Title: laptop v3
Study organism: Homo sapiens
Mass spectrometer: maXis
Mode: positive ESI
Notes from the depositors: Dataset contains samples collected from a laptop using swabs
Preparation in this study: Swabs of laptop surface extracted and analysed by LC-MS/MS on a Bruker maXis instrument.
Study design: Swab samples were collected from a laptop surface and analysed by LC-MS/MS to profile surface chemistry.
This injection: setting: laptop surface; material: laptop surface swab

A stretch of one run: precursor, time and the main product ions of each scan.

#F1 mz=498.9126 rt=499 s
77.9800		14
113.1092		11
158.9625		44
195.8513		12
226.1054		13
226.9542		100
227.9528		20
361.0957		12
362.9611		17
456.3190		11

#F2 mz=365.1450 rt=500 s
116.9868		77
158.9646		100
193.0921		60
209.0317		61
244.2004		62
286.9390		56
300.1752		58
330.1562		62
362.2385		91
363.2352		70

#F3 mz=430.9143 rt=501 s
64.0761		13
90.9804		11
158.9636		60
226.9505		100
294.9434		12
311.2994		28
365.1272		17
428.2289		12
428.2824		12
429.3109		14

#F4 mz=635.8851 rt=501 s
158.9631		30
226.9529		100
227.9577		7
265.9557		8
265.9748		9
294.9370		11
311.2865		12
362.9262		24
430.9109		29
430.9492		10

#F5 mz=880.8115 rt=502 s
158.9663		24
226.9500		100
265.9665		30
362.9205		36
401.9329		33
430.9060		17
472.9093		16
605.8946		17
673.8784		18
741.8897		19

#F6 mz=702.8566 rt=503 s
158.9686		26
226.9525		100
265.9640		28
294.9366		19
362.9267		35
363.9314		14
430.9118		55
498.8992		16
573.9033		14
631.4189		12

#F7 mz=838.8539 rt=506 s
226.9529		93
227.9554		16
294.9356		24
362.9280		58
430.9112		100
469.9266		20
566.8860		22
634.8621		17
702.8546		21
837.1063		18

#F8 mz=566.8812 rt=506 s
57.9153		6
129.9905		15
158.9638		34
226.9514		100
227.9561		10
294.9398		10
362.9270		14
365.1370		7
485.2555		7
534.3338		6

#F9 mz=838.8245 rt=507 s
158.9633		18
226.9513		82
265.9611		25
294.9414		21
362.9271		85
430.9108		100
498.8992		23
566.8822		23
634.8771		17
770.8605		26

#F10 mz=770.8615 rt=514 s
158.9668		15
226.9525		100
252.8868		13
265.9618		17
294.9345		17
362.9231		56
401.9388		12
430.9108		43
498.9002		12
498.9478		12

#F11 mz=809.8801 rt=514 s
216.9861		19
226.9499		100
265.9625		52
304.9699		19
333.9495		18
401.9374		24
469.9225		27
498.8984		18
537.9125		17
673.8820		21

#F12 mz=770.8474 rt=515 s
158.9640		10
226.9515		100
227.9526		10
265.9619		38
294.9344		11
362.9276		39
401.9397		14
430.9168		31
498.8951		16
566.8771		12

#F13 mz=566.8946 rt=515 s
158.9639		23
159.1935		8
200.2559		8
203.8287		9
226.9516		100
227.9532		10
265.9622		14
302.0619		8
362.9220		25
430.9161		15

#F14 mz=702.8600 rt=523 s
112.0350		13
158.9653		90
161.0180		14
226.9513		100
233.1197		16
256.0654		16
362.9261		29
430.9158		18
700.5138		13
701.0086		15

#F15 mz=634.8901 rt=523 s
86.9887		8
131.9210		7
158.9637		27
226.9520		100
235.2652		7
255.9317		7
362.9295		28
429.3527		6
430.9244		13
431.9028		9

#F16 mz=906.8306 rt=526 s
158.9627		37
226.9524		100
362.9289		31
401.9415		27
430.9070		51
498.9034		45
499.9021		21
566.8860		30
770.8495		27
838.8457		21

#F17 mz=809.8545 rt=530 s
129.9875		24
158.9643		32
197.9747		21
226.9505		100
236.9816		25
265.9646		82
333.9341		21
401.9431		22
417.2593		22
605.8918		17

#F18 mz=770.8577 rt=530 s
64.0045		11
106.1023		11
129.9890		15
148.1250		10
158.9641		41
159.9759		11
197.9820		13
226.9519		100
227.9512		16
362.9238		31

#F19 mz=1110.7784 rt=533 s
129.9906		18
226.9526		100
265.9604		21
294.9350		27
362.9266		31
401.9205		22
430.9133		25
498.9256		21
566.8929		25
702.8604		18

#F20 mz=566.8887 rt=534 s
129.9882		12
158.9639		29
163.8231		7
226.9524		100
227.0028		8
227.9587		7
257.0398		7
294.9464		7
362.9219		21
430.9184		9

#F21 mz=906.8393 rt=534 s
226.9525		62
265.9608		31
294.9293		23
362.9241		77
363.9383		28
401.9308		20
430.9101		100
498.8987		22
566.8929		76
634.8757		44

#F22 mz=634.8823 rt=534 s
158.9636		57
160.9621		14
226.9503		100
265.9664		17
297.1567		13
392.0719		13
435.1695		14
519.8892		13
560.9222		13
632.3912		12

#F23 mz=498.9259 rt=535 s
57.9410		10
135.0039		8
158.9641		40
169.8046		10
181.1246		10
226.9504		100
227.9596		10
294.9600		9
298.9041		10
413.2711		11

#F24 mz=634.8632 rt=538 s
158.9625		23
158.9890		7
159.9688		7
195.8594		6
223.8115		6
226.9501		100
227.9561		6
348.3059		7
362.9276		32
430.9064		9

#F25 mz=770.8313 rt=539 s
226.9520		97
265.9627		36
294.9310		21
362.9253		100
397.0771		15
430.9158		70
431.9011		24
498.9010		26
634.8696		20
767.5656		17

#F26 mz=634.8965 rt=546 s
158.9626		83
183.0622		14
201.0531		13
226.9529		100
226.9941		14
227.9610		20
228.9878		13
265.9601		21
352.9082		14
599.4184		14

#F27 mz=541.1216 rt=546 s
129.9912		15
158.9665		13
197.9797		12
202.9927		13
265.9675		11
282.2784		19
301.2167		11
357.8990		10
372.8788		11
541.1235		100

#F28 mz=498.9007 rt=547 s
144.9790		15
150.8436		13
158.9672		90
173.0573		14
226.9525		100
227.9565		25
295.0911		13
320.8632		14
362.9273		15
418.9845		12

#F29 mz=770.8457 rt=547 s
158.9637		13
216.9181		14
226.9528		100
294.9326		17
362.9304		44
430.9155		65
469.9270		19
498.8999		20
566.8900		22
567.8978		14

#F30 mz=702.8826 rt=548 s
90.9788		7
158.9666		20
226.9536		100
249.9680		7
265.9625		16
294.9399		15
361.2364		7
362.9298		52
430.9120		25
561.3584		7

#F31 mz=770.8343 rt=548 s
158.9658		33
226.9529		100
226.9865		23
265.9632		20
294.9390		21
362.9285		66
430.9147		90
498.9068		22
566.8952		33
702.8495		20

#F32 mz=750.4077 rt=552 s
158.9602		14
331.1393		19
473.1527		14
631.4210		15
654.3124		16
693.3555		31
709.3751		100
710.3798		33
711.3840		46
712.3738		16

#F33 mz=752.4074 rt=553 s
158.9617		22
226.9514		26
387.2008		18
693.3561		23
695.3422		21
709.3736		100
710.3790		74
711.3763		78
712.3826		22
713.3926		22

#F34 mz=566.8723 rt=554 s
158.9620		37
161.0105		14
162.9923		12
226.9497		100
228.9641		13
299.1215		12
309.3324		14
375.2859		13
535.2596		19
550.3957		13

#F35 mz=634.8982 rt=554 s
90.9727		13
129.9915		49
135.0043		12
156.9561		12
158.9640		59
159.9700		15
188.9394		12
190.0563		14
226.9517		100
362.9308		20

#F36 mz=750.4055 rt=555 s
158.9651		22
226.9530		15
473.1562		18
487.1774		14
693.3491		29
694.3469		20
695.3563		20
709.3763		100
710.3820		59
711.3777		71

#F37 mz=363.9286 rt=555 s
90.9804		29
129.9799		20
158.9618		100
195.0947		20
209.1176		19
226.9514		57
297.2460		19
332.1966		18
362.1538		18
362.2367		37

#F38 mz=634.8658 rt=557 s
158.9622		32
160.9671		8
226.9516		100
227.9775		6
294.9354		7
360.8680		7
362.9277		18
430.9119		18
615.5521		6
631.3863		7

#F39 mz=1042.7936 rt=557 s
158.9652		10
226.9509		100
260.0195		11
265.9624		24
352.8964		10
362.9218		35
430.9095		35
566.8931		10
605.9000		12
702.8624		12

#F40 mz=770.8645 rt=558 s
158.9639		19
226.9491		100
265.9604		27
294.9323		12
304.9719		14
362.9277		40
401.9431		15
430.9109		22
498.9096		25
566.8864		28

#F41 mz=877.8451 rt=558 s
197.9793		25
200.9517		18
226.9514		100
265.9598		51
362.9260		24
401.9305		27
430.9182		37
469.9308		45
537.9050		26
605.9062		24

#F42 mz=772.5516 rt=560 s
158.9643		17
226.9526		100
227.9558		10
265.9580		36
322.0980		9
362.9264		37
430.9149		40
469.9401		15
498.9016		13
537.9132		13

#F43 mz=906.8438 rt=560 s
129.9946		23
226.9483		100
265.9637		25
294.9367		59
362.9285		83
401.9339		26
430.9121		62
498.8910		23
566.8933		31
634.8754		40

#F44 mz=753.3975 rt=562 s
226.9515		61
265.9579		37
333.1649		17
359.9622		18
430.9091		39
643.2141		19
709.3765		100
710.3786		89
711.3801		73
712.3725		69

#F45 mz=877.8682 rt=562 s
226.9524		100
265.9638		56
304.9718		26
362.9218		51
401.9382		55
402.9232		33
430.9174		58
469.9182		55
498.8895		34
605.9011		34

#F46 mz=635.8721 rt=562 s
129.9836		7
158.9632		17
226.9515		100
265.9610		9
273.8759		5
283.2648		7
311.2876		7
362.9258		14
430.9105		16
498.9105		5

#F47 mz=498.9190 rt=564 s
98.9867		12
157.1028		13
158.9627		46
159.9669		19
193.2133		13
213.0119		11
226.9516		100
227.9587		11
496.3315		13
497.3723		14

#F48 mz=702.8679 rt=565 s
129.9967		11
158.9645		72
226.9518		100
265.9614		13
267.9744		11
294.9351		16
362.9214		22
364.9384		12
430.9165		12
700.9977		11

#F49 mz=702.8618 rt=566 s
158.9663		43
210.9501		13
226.9518		100
228.9813		12
258.9912		12
265.9630		17
294.9430		19
362.9243		12
364.9363		12
452.3602		14

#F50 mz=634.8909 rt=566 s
158.9627		29
164.0088		7
226.9503		100
239.9700		7
265.9601		14
294.9388		20
337.0997		7
362.9254		38
363.2516		8
430.9133		22

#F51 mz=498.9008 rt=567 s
53.0042		8
90.9802		9
135.0757		9
158.9641		100
159.8089		8
197.0217		9
226.9520		85
227.9477		12
265.9608		10
362.9354		9

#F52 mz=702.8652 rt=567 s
83.9791		10
90.9764		10
158.9642		55
166.8559		10
226.9516		100
228.9518		16
268.9783		13
362.9236		31
399.9474		11
430.9107		11

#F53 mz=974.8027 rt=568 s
226.9509		92
294.9413		36
362.9203		42
430.9111		100
498.9016		56
566.8887		30
634.8635		19
702.8547		56
770.8412		24
838.8384		22

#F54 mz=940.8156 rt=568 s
226.9516		100
265.9591		37
362.9238		30
401.9376		24
430.9164		65
491.9326		22
498.9030		24
634.8695		35
673.8641		23
702.8765		24

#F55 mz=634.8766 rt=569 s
102.1416		10
116.8835		11
158.9636		69
162.9922		9
226.9530		100
265.9592		14
362.9243		17
363.9428		10
410.9872		9
430.0335		10

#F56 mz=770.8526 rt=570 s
90.9792		12
156.9535		9
158.9644		46
196.1296		7
226.9508		100
227.9488		12
294.9367		8
362.9280		18
430.9152		16
431.9199		10

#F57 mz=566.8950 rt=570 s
90.9793		12
158.9634		45
160.9775		11
188.9665		11
217.9189		13
226.9518		100
227.1620		9
362.9418		11
389.0780		10
563.2947		10

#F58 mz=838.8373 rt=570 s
226.9529		100
265.9696		13
294.9395		30
362.9248		90
430.9163		72
469.9242		12
566.8903		36
634.8762		14
702.8713		14
838.8354		13

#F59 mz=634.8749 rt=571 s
71.0099		12
109.9006		14
158.9634		67
197.9831		10
226.9526		100
227.0272		11
233.9101		11
244.9746		11
283.2664		19
554.2741		11

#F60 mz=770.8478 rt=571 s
76.1088		8
158.9640		46
159.9724		20
226.9512		100
227.9554		13
265.9764		7
294.9447		13
362.9279		37
429.2953		8
430.9150		16

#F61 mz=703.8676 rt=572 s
158.9634		14
226.9519		100
227.9513		6
228.9638		6
294.9406		6
362.9267		29
430.9110		28
498.9032		7
566.8865		11

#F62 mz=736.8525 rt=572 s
158.9631		35
197.9746		9
226.9522		100
265.9612		26
287.1946		10
362.9221		37
365.1309		11
430.9196		15
566.8779		10
634.8578		13

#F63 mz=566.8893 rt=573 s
90.9863		11
119.0541		10
158.9639		89
162.9388		9
171.0536		12
225.8512		11
226.9509		100
228.9565		20
364.9167		9
435.2591		10

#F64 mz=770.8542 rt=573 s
90.9742		12
109.9277		8
158.9641		41
197.9753		10
226.9522		100
227.9540		8
294.9457		10
362.9256		22
430.9116		22
757.3500		7

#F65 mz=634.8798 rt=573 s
90.9787		12
134.0953		7
158.9637		72
187.9537		8
226.9508		100
227.9730		8
294.9363		9
362.9268		9
370.0379		7
430.9222		8

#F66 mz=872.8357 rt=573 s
226.9514		100
265.9595		19
294.9402		14
362.9272		59
401.9437		15
430.9120		30
469.9192		24
566.8889		22
634.8737		24
702.8679		20

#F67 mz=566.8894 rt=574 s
90.9786		14
143.9987		9
158.9633		40
207.0984		7
226.9517		100
230.9422		8
271.8989		9
310.3218		8
439.1955		7
524.2657		8

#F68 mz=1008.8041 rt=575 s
158.9628		41
226.9543		100
362.9270		35
430.9147		67
537.9272		29
566.8776		37
634.8707		32
741.8779		26
770.8646		22
872.8705		17

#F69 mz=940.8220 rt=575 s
158.9652		28
226.9500		100
265.9600		25
362.9238		45
430.9124		57
498.8995		62
566.8849		21
702.8735		20
702.9313		20
906.8425		18

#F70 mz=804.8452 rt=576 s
158.9641		34
226.9512		100
227.9565		10
362.9266		16
430.9140		30
469.9221		8
498.9012		12
566.8840		8
634.8953		19
702.8622		20

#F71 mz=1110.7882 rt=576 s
226.9503		100
362.9288		65
430.9166		53
498.8990		40
566.8816		47
634.8734		65
702.8600		37
770.8500		35
838.8454		42
974.8134		33

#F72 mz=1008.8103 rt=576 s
226.9506		100
265.9517		15
294.9373		16
362.9244		39
430.9173		59
498.9008		33
566.8906		17
702.8666		19
838.8434		24
974.8389		19

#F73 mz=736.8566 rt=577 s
158.9646		33
226.9510		100
227.9536		9
265.9644		11
294.9329		11
362.9232		30
430.9125		43
498.9055		19
566.8897		18
702.8549		7

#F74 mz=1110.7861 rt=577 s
226.9510		100
362.9248		88
430.9156		96
498.9005		53
566.8875		65
634.8690		43
702.8658		89
770.8481		42
838.8401		43
974.8257		32

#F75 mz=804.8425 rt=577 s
158.9635		19
226.9504		100
294.9369		10
362.9260		40
430.9125		46
432.9173		11
498.8999		14
566.8852		16
634.8753		14
770.8452		11

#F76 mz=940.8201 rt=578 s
158.9629		19
226.9510		100
294.9368		11
362.9253		35
430.9127		73
498.9006		21
566.8856		17
634.8719		13
702.8571		25
770.8519		17

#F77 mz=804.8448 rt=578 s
158.9637		37
226.9514		100
294.9393		14
362.9279		40
430.9111		51
431.9202		9
498.8997		27
566.8857		12
634.8719		12
702.8603		27

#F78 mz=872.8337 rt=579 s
158.9641		19
226.9523		100
362.9244		40
363.9281		15
430.9156		47
498.9028		15
566.8939		18
634.8724		19
702.8616		20
770.8525		14

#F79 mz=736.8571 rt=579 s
158.9641		23
226.9507		100
294.9398		14
362.9241		38
401.9344		6
430.9135		63
498.9001		16
566.8888		14
634.8763		10
702.8611		18

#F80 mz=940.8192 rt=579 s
158.9623		21
226.9514		100
294.9381		20
362.9281		53
430.9142		59
498.8998		29
566.8875		22
634.8802		26
702.8684		16
838.8336		21

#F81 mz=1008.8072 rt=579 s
158.9630		43
226.9515		100
362.9273		36
430.9152		61
431.9165		11
566.8865		24
702.8512		28
703.8617		13
770.8420		11
838.8485		16

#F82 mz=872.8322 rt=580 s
158.9664		46
226.9513		100
265.9660		18
362.9273		46
430.9149		66
498.9048		36
566.9001		33
702.8619		20
770.8434		19
838.8453		18

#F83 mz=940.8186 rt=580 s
158.9662		19
226.9506		100
227.9512		26
242.9321		20
362.9237		42
430.9116		23
566.8882		43
634.8669		19
770.8512		30
906.8180		20

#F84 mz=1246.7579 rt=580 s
158.9693		16
226.9534		100
430.9196		44
498.9157		19
566.8911		16
592.8670		17
634.8726		17
702.8644		17
838.8223		28
974.8110		21

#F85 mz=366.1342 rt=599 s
172.8633		78
221.9414		78
239.8660		77
241.8906		100
279.8520		84
297.8604		98
298.8737		78
321.8406		91
327.1566		92
345.3767		83
